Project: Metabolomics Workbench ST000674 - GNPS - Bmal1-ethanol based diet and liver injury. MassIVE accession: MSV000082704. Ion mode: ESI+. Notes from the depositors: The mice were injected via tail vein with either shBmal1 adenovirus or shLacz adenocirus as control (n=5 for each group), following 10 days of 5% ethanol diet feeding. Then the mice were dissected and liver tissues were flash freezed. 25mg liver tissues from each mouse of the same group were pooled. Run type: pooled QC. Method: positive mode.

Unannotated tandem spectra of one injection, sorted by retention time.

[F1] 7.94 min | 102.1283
- [57.0744,16]
- [58.0693,173]
- [60.0482,729]
- [60.0846,129]
- [72.0838,26]
- [74.0988,110]
- [102.1294,1000]

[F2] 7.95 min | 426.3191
- [118.9182,31]
- [136.9321,12]
- [162.9474,116]
- [184.0761,17]
- [222.0175,19]
- [264.2711,130]
- [307.2146,11]
- [354.8731,16]
- [417.3156,169]
- [426.3189,1000]

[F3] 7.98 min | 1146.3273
- [267.0010,17]
- [281.0500,34]
- [341.0167,50]
- [355.0699,164]
- [371.0998,167]
- [429.0890,134]
- [445.1208,113]
- [503.1094,42]
- [1111.2924,126]
- [1146.3276,1000]

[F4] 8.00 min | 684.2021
- [147.0676,17]
- [207.0317,31]
- [221.0838,58]
- [266.9978,29]
- [281.0536,32]
- [341.0178,192]
- [355.0698,113]
- [400.9871,28]
- [429.0901,278]
- [684.2028,1000]

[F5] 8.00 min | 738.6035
- [147.1181,35]
- [161.1322,46]
- [369.3532,856]
- [465.3303,72]
- [465.3566,44]
- [467.3710,48]
- [549.4811,38]
- [577.5193,187]
- [703.5590,56]
- [738.6085,1000]

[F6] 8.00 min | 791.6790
- [124.9996,9]
- [184.0733,145]
- [185.0768,59]
- [186.0784,61]
- [187.0798,15]
- [772.6460,8]
- [773.6516,25]
- [787.6721,12]
- [788.6857,11]
- [791.6769,1000]

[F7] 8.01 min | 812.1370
- [184.0728,1000]
- [628.5983,108]
- [750.5727,126]
- [751.5652,111]
- [776.5853,129]
- [777.5947,199]
- [787.6685,700]
- [788.6693,471]
- [793.6814,117]
- [809.6483,829]

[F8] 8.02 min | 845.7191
- [184.0739,174]
- [787.5920,42]
- [787.6694,1000]
- [845.7187,174]

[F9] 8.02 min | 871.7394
- [184.0735,154]
- [813.6856,1000]
- [871.7378,156]

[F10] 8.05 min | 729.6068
- [184.0725,1000]
- [337.2809,73]
- [338.2731,73]
- [339.3040,87]
- [369.3516,148]
- [455.3723,67]
- [603.5169,97]
- [671.5172,82]
- [694.6008,83]
- [711.6005,126]

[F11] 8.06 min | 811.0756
- [184.0724,362]
- [626.5827,100]
- [627.5879,573]
- [630.6158,53]
- [750.5787,91]
- [751.5781,1000]
- [752.5876,53]
- [792.6569,105]
- [792.6876,56]
- [808.5889,45]

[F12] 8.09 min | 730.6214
- [184.0741,145]
- [295.2379,36]
- [339.2914,59]
- [369.3524,1000]
- [392.2975,46]
- [541.4612,44]
- [563.4789,33]
- [589.5381,29]
- [595.5126,224]
- [713.4799,28]

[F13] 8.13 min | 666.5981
- [282.2768,23]
- [366.3112,30]
- [367.3157,25]
- [368.3218,33]
- [369.3518,166]
- [631.5582,366]
- [648.6288,204]
- [649.5420,35]
- [649.5715,28]
- [666.6052,1000]

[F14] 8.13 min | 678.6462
- [59.0634,128]
- [379.2868,234]
- [381.3039,370]
- [383.3159,188]
- [433.3260,152]
- [517.4236,95]
- [545.4556,117]
- [580.5325,308]
- [661.5329,158]
- [678.6484,1000]

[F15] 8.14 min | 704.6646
- [59.0638,114]
- [184.0722,696]
- [185.0770,175]
- [317.2128,80]
- [335.2170,133]
- [336.2271,82]
- [369.3543,175]
- [370.3528,179]
- [686.5863,65]
- [704.6639,1000]

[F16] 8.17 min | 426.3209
- [136.9283,9]
- [162.9465,147]
- [184.0748,21]
- [222.0195,53]
- [240.0295,13]
- [262.2555,55]
- [264.2696,48]
- [383.1645,8]
- [417.3138,212]
- [426.3200,1000]

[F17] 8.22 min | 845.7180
- [184.0734,220]
- [758.5671,86]
- [787.5945,178]
- [787.6678,1000]
- [810.6753,48]

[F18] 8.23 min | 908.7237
- [184.0728,83]
- [823.6669,36]
- [850.6672,1000]
- [873.6961,145]

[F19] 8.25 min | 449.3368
- [59.0637,759]
- [222.0192,40]
- [411.3119,24]
- [419.2950,67]
- [419.3266,147]
- [420.3190,147]
- [449.3374,1000]

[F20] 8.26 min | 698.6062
- [88.1144,75]
- [147.1167,46]
- [161.1316,39]
- [295.2338,84]
- [369.3532,1000]
- [370.3555,178]
- [371.3579,138]
- [663.5617,209]
- [663.5922,57]
- [698.6106,972]

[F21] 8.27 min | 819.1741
- [184.0735,756]
- [764.5977,213]
- [765.5962,198]
- [776.5928,232]
- [777.5909,143]
- [801.6859,858]
- [802.6906,779]
- [813.6817,928]
- [814.6830,841]
- [819.1685,1000]

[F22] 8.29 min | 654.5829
- [355.2827,677]
- [383.3179,393]
- [409.3312,588]
- [411.3499,399]
- [437.3661,739]
- [465.3920,621]
- [493.4267,785]
- [521.4587,280]
- [619.5588,1000]
- [636.6304,222]

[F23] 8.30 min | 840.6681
- [184.0739,128]
- [185.0759,12]
- [763.4927,8]
- [781.5668,49]
- [782.5645,144]
- [822.6865,10]
- [822.7147,9]
- [823.6200,14]
- [838.0104,9]
- [840.6561,1000]

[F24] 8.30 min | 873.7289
- [59.0630,55]
- [184.0729,190]
- [690.5925,107]
- [786.5948,573]
- [814.5771,580]
- [814.6982,82]
- [815.6907,1000]
- [823.6535,37]
- [825.6902,39]
- [843.6173,50]

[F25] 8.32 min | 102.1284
- [58.0688,174]
- [60.0479,604]
- [60.0840,166]
- [72.0817,30]
- [74.0980,133]
- [102.1283,1000]

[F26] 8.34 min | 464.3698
- [74.0987,737]
- [171.1330,54]
- [417.3287,56]
- [431.0988,170]
- [447.1076,346]
- [464.3707,1000]

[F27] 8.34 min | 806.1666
- [184.0733,880]
- [750.5623,361]
- [751.5670,278]
- [764.5989,252]
- [787.5983,313]
- [787.6480,327]
- [787.6771,388]
- [788.6601,856]
- [801.6808,1000]
- [802.6847,806]

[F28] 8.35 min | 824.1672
- [184.0711,91]
- [640.5981,582]
- [641.6035,166]
- [764.5905,1000]
- [765.5974,379]
- [810.6720,36]
- [813.6744,22]
- [821.0183,42]
- [822.0439,24]
- [824.1587,246]

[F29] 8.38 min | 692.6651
- [59.0628,89]
- [262.2473,40]
- [307.1882,104]
- [369.3521,280]
- [454.4140,35]
- [657.5730,81]
- [674.6396,32]
- [675.5350,112]
- [675.5730,58]
- [692.6651,1000]

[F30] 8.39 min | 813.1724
- [184.0733,1000]
- [264.2690,226]
- [614.6269,96]
- [632.6343,363]
- [764.5946,127]
- [765.5935,112]
- [794.6852,708]
- [795.6900,292]
- [801.6840,344]
- [802.6850,391]

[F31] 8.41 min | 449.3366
- [59.0630,704]
- [162.9451,22]
- [419.3088,35]
- [419.3393,46]
- [420.3252,191]
- [449.3372,1000]

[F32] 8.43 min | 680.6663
- [59.0635,129]
- [381.3000,108]
- [383.3151,83]
- [463.3792,47]
- [519.4407,43]
- [575.5043,24]
- [603.5316,29]
- [604.6046,32]
- [663.4565,100]
- [680.6634,1000]

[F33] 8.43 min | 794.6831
- [132.1374,58]
- [184.0728,382]
- [264.2672,69]
- [494.3961,155]
- [495.3959,174]
- [577.5157,135]
- [605.5211,61]
- [735.5018,84]
- [759.6390,110]
- [794.6876,1000]

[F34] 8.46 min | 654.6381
- [300.2903,31]
- [355.2830,40]
- [381.3014,43]
- [383.3121,43]
- [409.3384,45]
- [437.3659,34]
- [495.4392,43]
- [619.5646,34]
- [636.6252,283]
- [654.6397,1000]

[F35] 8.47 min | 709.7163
- [88.1135,252]
- [236.2358,16]
- [264.2659,19]
- [586.5884,25]
- [602.6787,9]
- [604.6033,198]
- [622.6096,71]
- [664.4659,9]
- [674.5748,9]
- [709.7145,1000]

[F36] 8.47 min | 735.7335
- [88.1133,267]
- [184.0731,36]
- [185.0745,10]
- [264.2685,41]
- [282.2768,24]
- [339.2841,21]
- [623.4468,11]
- [630.6209,147]
- [648.6238,87]
- [735.7309,1000]

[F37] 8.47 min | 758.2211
- [147.0662,20]
- [221.0846,40]
- [281.0512,181]
- [326.9670,18]
- [341.0166,88]
- [355.0706,63]
- [415.0361,61]
- [429.0885,99]
- [503.1058,144]
- [758.2195,1000]

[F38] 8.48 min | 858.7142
- [259.2076,32]
- [521.4454,32]
- [543.4345,33]
- [545.4547,28]
- [547.4739,105]
- [595.4755,106]
- [793.5567,30]
- [805.6682,56]
- [823.6816,1000]
- [840.7012,27]

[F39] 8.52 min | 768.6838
- [88.1140,153]
- [184.0739,124]
- [282.2848,7]
- [310.3111,77]
- [361.2745,43]
- [369.3592,26]
- [579.5206,22]
- [627.5397,67]
- [709.5052,30]
- [768.6799,1000]

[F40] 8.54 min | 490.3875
- [55.0584,31]
- [100.1143,503]
- [391.2778,55]
- [438.3259,29]
- [490.3880,1000]

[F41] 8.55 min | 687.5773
- [161.1327,35]
- [235.1782,11]
- [257.2316,45]
- [301.2096,24]
- [301.2178,36]
- [319.2235,168]
- [369.3506,516]
- [687.5812,1000]

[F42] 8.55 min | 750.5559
- [88.1141,102]
- [184.0736,37]
- [262.2498,32]
- [310.3054,20]
- [361.2815,35]
- [369.3407,16]
- [369.3568,38]
- [430.3894,35]
- [630.6226,92]
- [750.5558,1000]

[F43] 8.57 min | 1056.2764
- [281.0517,32]
- [297.0806,14]
- [341.0182,39]
- [355.0698,131]
- [371.0995,164]
- [429.0883,77]
- [445.1191,104]
- [503.0988,15]
- [519.1377,21]
- [1056.2714,1000]

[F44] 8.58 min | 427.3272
- [118.9204,11]
- [162.9472,162]
- [184.0713,24]
- [222.0138,65]
- [264.2672,86]
- [264.2822,19]
- [406.3448,64]
- [418.3251,283]
- [427.3288,1000]

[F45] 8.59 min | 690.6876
- [59.0629,175]
- [184.0725,82]
- [287.2767,42]
- [337.2693,103]
- [369.3470,221]
- [575.4913,30]
- [632.6508,63]
- [655.5694,167]
- [672.6337,81]
- [690.6919,1000]

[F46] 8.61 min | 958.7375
- [597.4860,84]
- [619.4752,19]
- [621.4842,44]
- [623.5061,106]
- [854.6544,32]
- [898.6953,17]
- [900.6879,28]
- [905.7574,27]
- [923.7095,250]
- [958.7359,1000]

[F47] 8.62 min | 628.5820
- [327.2995,119]
- [341.3021,83]
- [383.3260,26]
- [383.3536,45]
- [467.4204,28]
- [593.5527,1000]
- [611.5349,24]

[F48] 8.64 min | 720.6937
- [59.0646,97]
- [184.0731,148]
- [317.2114,93]
- [335.2198,45]
- [369.3581,260]
- [370.3502,54]
- [579.5368,654]
- [703.5668,52]
- [703.5797,60]
- [720.6991,1000]

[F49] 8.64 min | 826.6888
- [184.0730,382]
- [654.6158,112]
- [778.6108,235]
- [813.6818,22]
- [815.7000,1000]
- [816.6858,22]
- [816.7165,26]

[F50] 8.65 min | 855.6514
- [184.0752,41]
- [654.6216,115]
- [778.6109,125]
- [796.5758,90]
- [796.6027,40]
- [837.6487,37]
- [837.6886,103]
- [838.6451,32]
- [838.6813,25]
- [855.6594,1000]

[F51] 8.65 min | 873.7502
- [184.0738,162]
- [786.6056,57]
- [814.5800,31]
- [815.6984,1000]
- [838.6981,87]

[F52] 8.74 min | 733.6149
- [184.0723,160]
- [412.3528,53]
- [435.3482,29]
- [438.3674,40]
- [548.3367,36]
- [573.4785,30]
- [574.4907,96]
- [698.5767,58]
- [716.5801,75]
- [733.6158,1000]

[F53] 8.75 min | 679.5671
- [161.1340,48]
- [259.2468,37]
- [293.2112,209]
- [311.2239,107]
- [369.3526,1000]
- [370.3568,134]
- [620.6392,57]
- [644.5529,132]
- [661.5439,47]
- [679.5644,296]

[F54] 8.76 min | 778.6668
- [100.1136,41]
- [184.0739,27]
- [221.0478,82]
- [461.2926,30]
- [473.3327,135]
- [654.6169,23]
- [725.6021,31]
- [743.6168,429]
- [761.6351,83]
- [778.6636,1000]

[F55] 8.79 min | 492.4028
- [101.1137,60]
- [102.1282,1000]
- [307.1049,97]
- [363.1741,500]
- [383.0405,77]
- [411.1048,48]
- [419.2203,49]
- [419.2502,73]
- [475.2989,458]
- [492.4098,748]

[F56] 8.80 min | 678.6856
- [147.1167,67]
- [367.3391,66]
- [369.3521,1000]
- [563.5178,77]
- [580.5292,109]
- [643.5508,423]
- [660.6439,79]
- [660.6699,70]
- [661.4523,74]
- [678.6807,816]

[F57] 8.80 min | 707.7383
- [88.1144,419]
- [369.3503,191]
- [620.6303,708]
- [630.5266,214]
- [644.6235,325]
- [647.5524,253]
- [648.5208,217]
- [662.6489,458]
- [672.5877,664]
- [707.7413,1000]

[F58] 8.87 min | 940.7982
- [595.4651,12]
- [597.4861,22]
- [599.5119,12]
- [601.5211,22]
- [623.5067,11]
- [853.6858,41]
- [877.7265,168]
- [905.7521,89]
- [922.7750,21]
- [940.7903,1000]

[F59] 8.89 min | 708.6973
- [59.0632,138]
- [409.3316,56]
- [411.3474,137]
- [435.3460,131]
- [463.3786,22]
- [491.4083,21]
- [575.5046,118]
- [603.5373,21]
- [632.6337,44]
- [708.6949,1000]

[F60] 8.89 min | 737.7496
- [88.1134,359]
- [264.2696,47]
- [282.2811,9]
- [579.5334,10]
- [614.6172,21]
- [632.6292,282]
- [650.6439,94]
- [702.5769,18]
- [737.7480,1000]

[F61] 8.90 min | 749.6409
- [59.0637,25]
- [264.2683,200]
- [282.2749,29]
- [432.3501,30]
- [433.3547,54]
- [614.6257,80]
- [632.6309,1000]
- [650.6445,296]

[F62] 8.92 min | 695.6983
- [88.1135,25]
- [252.2677,27]
- [264.2683,203]
- [282.2767,41]
- [339.2898,25]
- [580.5383,1000]
- [614.6202,77]
- [632.6310,922]
- [650.6445,244]
- [660.5978,149]

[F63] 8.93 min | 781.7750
- [132.1376,1000]
- [184.0728,134]
- [475.3313,63]
- [598.4824,162]
- [598.5620,50]
- [722.4796,344]
- [722.5419,113]
- [746.6112,169]
- [746.6373,195]
- [781.7747,735]

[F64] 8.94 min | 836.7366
- [184.0731,114]
- [261.2230,92]
- [523.4708,345]
- [545.4550,223]
- [573.4866,181]
- [653.6004,140]
- [777.5967,225]
- [783.6840,135]
- [801.6943,1000]
- [836.7311,404]

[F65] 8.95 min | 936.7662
- [573.4853,35]
- [575.5032,312]
- [599.5028,257]
- [601.5192,252]
- [619.4682,53]
- [621.4875,127]
- [645.4855,32]
- [878.6935,73]
- [901.7287,1000]
- [936.7599,934]

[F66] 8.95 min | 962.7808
- [599.5029,150]
- [600.5077,37]
- [601.5179,199]
- [623.5013,59]
- [625.5206,170]
- [627.5283,31]
- [645.4943,54]
- [647.5026,53]
- [904.7144,71]
- [927.7423,1000]

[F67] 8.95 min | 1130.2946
- [281.0505,32]
- [341.0105,25]
- [355.0671,121]
- [371.1018,143]
- [415.0306,12]
- [429.0912,74]
- [445.1202,110]
- [503.1171,29]
- [519.1459,14]
- [1130.2909,1000]

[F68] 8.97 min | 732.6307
- [184.0723,96]
- [259.2420,15]
- [301.2211,19]
- [369.3526,229]
- [371.3566,21]
- [547.3338,36]
- [669.5627,20]
- [672.6001,16]
- [714.6236,18]
- [732.6223,1000]

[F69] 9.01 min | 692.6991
- [59.0645,142]
- [279.2811,68]
- [347.1803,156]
- [348.1848,177]
- [369.3499,422]
- [460.3135,73]
- [601.5168,78]
- [657.5610,103]
- [657.5808,122]
- [692.7030,1000]

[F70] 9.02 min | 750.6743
- [88.1136,333]
- [432.3545,11]
- [709.3657,8]
- [709.3914,14]
- [750.6758,1000]

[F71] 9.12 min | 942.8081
- [597.4874,49]
- [601.5119,40]
- [603.5253,46]
- [624.5078,19]
- [625.5255,16]
- [855.7073,90]
- [879.7388,198]
- [889.7609,17]
- [907.7603,379]
- [942.7998,1000]

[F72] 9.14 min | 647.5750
- [273.2580,10]
- [279.2318,68]
- [359.2940,24]
- [367.3333,51]
- [369.3499,229]
- [371.2964,17]
- [385.3100,10]
- [439.3553,13]
- [535.4540,10]
- [647.5773,1000]

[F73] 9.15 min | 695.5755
- [161.1317,13]
- [243.2122,13]
- [309.2413,39]
- [327.2484,88]
- [369.3528,287]
- [580.5380,450]
- [660.5926,10]
- [678.5043,12]
- [695.5842,1000]

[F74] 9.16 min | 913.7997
- [575.5030,129]
- [576.5066,310]
- [577.5193,81]
- [578.5217,160]
- [602.5231,93]
- [614.4867,73]
- [616.5029,82]
- [622.4923,122]
- [878.7319,1000]
- [896.7419,247]

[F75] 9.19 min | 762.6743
- [74.0978,100]
- [184.0739,359]
- [185.0767,28]
- [465.3938,98]
- [491.4071,54]
- [519.4428,70]
- [545.4551,57]
- [573.4870,53]
- [680.6197,1000]
- [702.6011,40]

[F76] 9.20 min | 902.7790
- [184.0745,45]
- [575.5048,48]
- [587.5018,60]
- [589.5195,112]
- [597.4843,143]
- [629.4791,55]
- [815.7089,54]
- [849.7330,55]
- [867.7423,1000]
- [902.7657,522]

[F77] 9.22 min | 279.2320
- [67.0567,84]
- [81.0718,94]
- [98.9760,1000]
- [149.0238,504]
- [158.9969,554]
- [159.0331,734]
- [201.0457,360]
- [219.0545,245]
- [219.0898,201]
- [279.2327,521]

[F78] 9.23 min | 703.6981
- [184.0720,151]
- [640.6194,14]
- [640.6420,8]
- [680.5978,8]
- [680.6270,30]
- [685.5556,16]
- [701.2936,8]
- [703.6959,1000]

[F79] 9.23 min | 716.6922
- [59.0631,175]
- [337.2857,5]
- [369.3543,15]
- [716.6906,1000]

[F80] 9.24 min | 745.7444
- [88.0783,21]
- [88.1132,649]
- [184.0718,48]
- [184.0858,16]
- [383.3630,24]
- [604.5344,39]
- [687.5706,147]
- [745.7426,1000]

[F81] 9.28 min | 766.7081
- [88.1130,316]
- [102.1281,1000]
- [184.0730,224]
- [369.3588,103]
- [467.3937,115]
- [577.5171,88]
- [581.5392,102]
- [661.6722,90]
- [681.6276,306]
- [749.6208,93]

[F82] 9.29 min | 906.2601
- [207.0332,12]
- [221.0850,39]
- [281.0517,47]
- [295.1021,14]
- [341.0186,53]
- [355.0702,147]
- [415.0360,16]
- [429.0885,208]
- [503.1065,17]
- [906.2585,1000]

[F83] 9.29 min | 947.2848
- [59.0641,49]
- [600.5106,10]
- [601.5130,16]
- [604.5477,10]
- [605.5439,10]
- [690.5176,8]
- [865.7336,14]
- [883.7618,13]
- [944.2617,6]
- [947.2833,1000]

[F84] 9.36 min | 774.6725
- [88.1136,101]
- [184.0742,67]
- [369.3484,11]
- [479.4046,11]
- [573.4861,14]
- [689.5913,8]
- [714.5778,9]
- [756.7173,27]
- [756.7435,13]
- [774.6686,1000]

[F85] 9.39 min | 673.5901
- [135.1173,20]
- [147.1176,30]
- [161.1307,36]
- [243.2091,25]
- [305.2482,74]
- [367.3356,143]
- [369.3512,1000]
- [673.5915,662]

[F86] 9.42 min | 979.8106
- [576.5114,33]
- [618.5527,27]
- [878.6919,87]
- [894.7068,41]
- [897.7573,28]
- [906.7338,52]
- [919.5991,92]
- [921.7543,131]
- [944.8013,85]
- [979.7986,1000]

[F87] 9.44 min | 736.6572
- [74.0994,62]
- [179.0031,45]
- [369.3493,57]
- [431.2836,107]
- [463.3779,79]
- [577.5168,57]
- [683.5715,47]
- [701.5759,225]
- [701.6376,77]
- [736.6546,1000]

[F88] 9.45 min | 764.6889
- [102.1294,265]
- [184.0733,93]
- [465.3950,404]
- [467.4073,210]
- [493.4251,875]
- [519.4402,416]
- [521.4561,411]
- [547.4678,1000]
- [575.5027,205]
- [579.5308,426]

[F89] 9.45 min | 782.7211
- [88.1135,291]
- [184.0737,274]
- [523.4677,30]
- [551.5042,173]
- [577.5187,14]
- [599.5003,35]
- [723.4910,51]
- [747.6216,11]
- [782.7191,1000]

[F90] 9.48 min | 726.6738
- [88.1129,92]
- [439.3677,19]
- [453.3918,44]
- [467.4124,72]
- [481.4232,125]
- [509.4576,114]
- [523.4722,28]
- [543.4880,17]
- [667.4827,42]
- [726.6689,1000]

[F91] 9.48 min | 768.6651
- [74.0986,147]
- [151.0752,285]
- [184.0733,676]
- [191.1080,209]
- [467.4092,156]
- [522.4495,145]
- [549.4809,156]
- [627.5371,314]
- [669.5558,143]
- [751.6359,1000]

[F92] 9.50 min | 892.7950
- [261.2212,96]
- [573.4862,230]
- [579.5311,271]
- [593.5021,108]
- [601.5179,244]
- [603.5330,105]
- [619.5202,127]
- [857.7583,742]
- [875.7612,98]
- [892.7885,1000]

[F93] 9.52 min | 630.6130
- [252.2683,10]
- [264.2684,127]
- [265.2007,7]
- [282.2789,25]
- [390.3688,40]
- [600.6060,15]
- [612.6115,214]
- [613.4539,30]
- [630.6155,1000]

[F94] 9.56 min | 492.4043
- [60.0831,22]
- [88.1170,27]
- [102.1291,1000]
- [251.0458,27]
- [363.1709,47]
- [411.0918,58]
- [419.2380,28]
- [475.3002,109]
- [492.4072,455]

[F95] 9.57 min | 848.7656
- [74.0989,26]
- [102.1289,187]
- [184.0726,78]
- [549.4850,37]
- [575.5125,32]
- [577.5173,35]
- [601.5050,25]
- [761.5855,254]
- [830.7443,32]
- [848.7646,1000]

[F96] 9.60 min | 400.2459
- [74.0997,78]
- [88.1132,1000]
- [89.0869,31]
- [271.1560,27]
- [383.2789,32]
- [400.2505,461]

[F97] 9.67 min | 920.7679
- [575.4993,29]
- [601.5168,139]
- [603.5334,240]
- [605.5482,104]
- [620.5255,27]
- [621.5338,30]
- [860.6063,15]
- [885.7877,197]
- [903.7952,36]
- [920.7657,1000]

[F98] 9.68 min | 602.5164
- [88.1138,586]
- [177.1072,20]
- [262.2530,24]
- [416.2637,41]
- [417.2693,21]
- [537.2469,47]
- [602.5183,1000]

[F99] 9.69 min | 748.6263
- [88.1142,32]
- [135.1174,27]
- [147.1163,33]
- [161.1342,34]
- [184.0743,67]
- [303.2351,78]
- [367.3380,39]
- [369.3517,1000]
- [671.5730,343]
- [748.6345,984]

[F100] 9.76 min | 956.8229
- [88.1136,59]
- [619.5686,38]
- [623.4965,20]
- [794.7770,29]
- [871.6730,19]
- [874.6973,174]
- [879.7512,25]
- [898.7023,37]
- [921.7935,95]
- [956.8149,1000]

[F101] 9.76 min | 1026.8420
- [88.1133,41]
- [165.0907,13]
- [399.3705,12]
- [403.3628,12]
- [427.3573,15]
- [429.3704,560]
- [430.3810,83]
- [445.3666,250]
- [446.3744,74]
- [1026.8292,1000]

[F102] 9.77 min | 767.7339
- [467.4095,622]
- [468.4135,919]
- [493.4255,580]
- [494.4287,1000]
- [496.4444,299]
- [521.4561,279]
- [522.4601,725]
- [549.4874,286]
- [550.4913,786]
- [578.5220,767]

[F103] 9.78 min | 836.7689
- [88.1136,352]
- [523.4688,25]
- [549.4881,61]
- [551.5020,38]
- [563.4648,12]
- [577.5189,189]
- [605.5504,29]
- [777.5959,11]
- [819.6991,21]
- [836.7648,1000]

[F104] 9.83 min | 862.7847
- [88.1142,349]
- [547.4749,10]
- [549.4885,81]
- [551.5050,25]
- [575.5046,224]
- [577.5184,159]
- [589.4807,21]
- [603.5359,95]
- [845.7213,33]
- [862.7811,1000]

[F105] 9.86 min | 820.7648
- [520.4434,580]
- [521.4498,858]
- [522.4589,1000]
- [523.4615,989]
- [547.4638,399]
- [549.4774,392]
- [575.4940,453]
- [602.5213,504]
- [603.5243,772]
- [803.7016,346]

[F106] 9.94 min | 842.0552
- [88.1166,383]
- [231.1774,372]
- [545.4597,1000]
- [575.5011,734]
- [577.5158,441]
- [603.5444,451]
- [743.0229,834]
- [823.7790,351]
- [825.6917,586]
- [825.7125,352]

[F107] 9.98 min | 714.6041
- [147.1147,24]
- [161.1310,33]
- [175.1475,26]
- [203.1780,32]
- [257.2245,29]
- [287.2702,22]
- [367.3362,146]
- [369.3515,1000]
- [385.3481,101]
- [714.6002,523]

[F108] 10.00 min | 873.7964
- [574.4901,473]
- [575.4958,791]
- [576.5021,933]
- [577.5100,685]
- [578.5128,524]
- [598.4913,286]
- [599.4953,609]
- [600.5005,634]
- [601.5103,237]
- [856.7382,1000]

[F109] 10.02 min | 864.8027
- [88.1141,363]
- [549.4878,26]
- [551.5029,13]
- [575.5023,8]
- [577.5193,208]
- [591.5001,12]
- [605.5493,34]
- [847.7427,12]
- [864.7960,1000]

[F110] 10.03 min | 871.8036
- [572.4752,197]
- [573.4877,463]
- [574.4905,786]
- [575.5023,631]
- [576.5054,1000]
- [597.4876,393]
- [598.4905,864]
- [600.5062,288]
- [836.7199,152]
- [854.7301,900]

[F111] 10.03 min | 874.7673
- [575.4984,58]
- [576.5031,95]
- [577.5128,112]
- [578.5134,71]
- [579.5198,46]
- [600.5002,81]
- [601.5005,65]
- [787.6064,57]
- [857.7335,172]
- [874.7682,1000]

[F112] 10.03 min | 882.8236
- [537.4883,387]
- [561.4883,1000]
- [563.5015,988]
- [597.4901,195]
- [609.4872,246]
- [623.5036,343]
- [625.5190,236]
- [800.6829,316]
- [864.8124,379]
- [865.7286,439]

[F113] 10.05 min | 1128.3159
- [221.0844,37]
- [281.0525,40]
- [295.1050,16]
- [341.0191,25]
- [355.0692,117]
- [429.0896,127]
- [503.1071,47]
- [577.1254,14]
- [1111.2976,36]
- [1128.3148,1000]

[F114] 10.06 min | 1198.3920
- [88.1129,278]
- [1198.3910,1000]

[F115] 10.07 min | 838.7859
- [88.1131,171]
- [184.0721,59]
- [523.4644,45]
- [551.5020,46]
- [578.5169,28]
- [761.5109,39]
- [779.6215,79]
- [791.5522,36]
- [821.7024,26]
- [838.7799,1000]

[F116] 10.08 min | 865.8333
- [88.1139,1000]
- [89.1157,103]
- [550.5017,41]
- [551.5040,180]
- [552.5048,312]
- [577.5245,205]
- [578.5220,332]
- [592.5042,51]
- [605.5414,40]
- [848.7302,73]

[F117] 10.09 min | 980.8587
- [102.1289,290]
- [341.0192,16]
- [429.0956,12]
- [429.3736,28]
- [430.3811,24]
- [445.3669,14]
- [504.1084,13]
- [945.8063,14]
- [963.7247,43]
- [980.8579,1000]

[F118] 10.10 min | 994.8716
- [88.1134,245]
- [116.1437,245]
- [429.3742,1000]
- [430.3788,246]
- [445.3686,303]
- [517.4810,70]
- [533.4639,30]
- [851.6999,51]
- [879.7206,29]
- [907.7319,37]
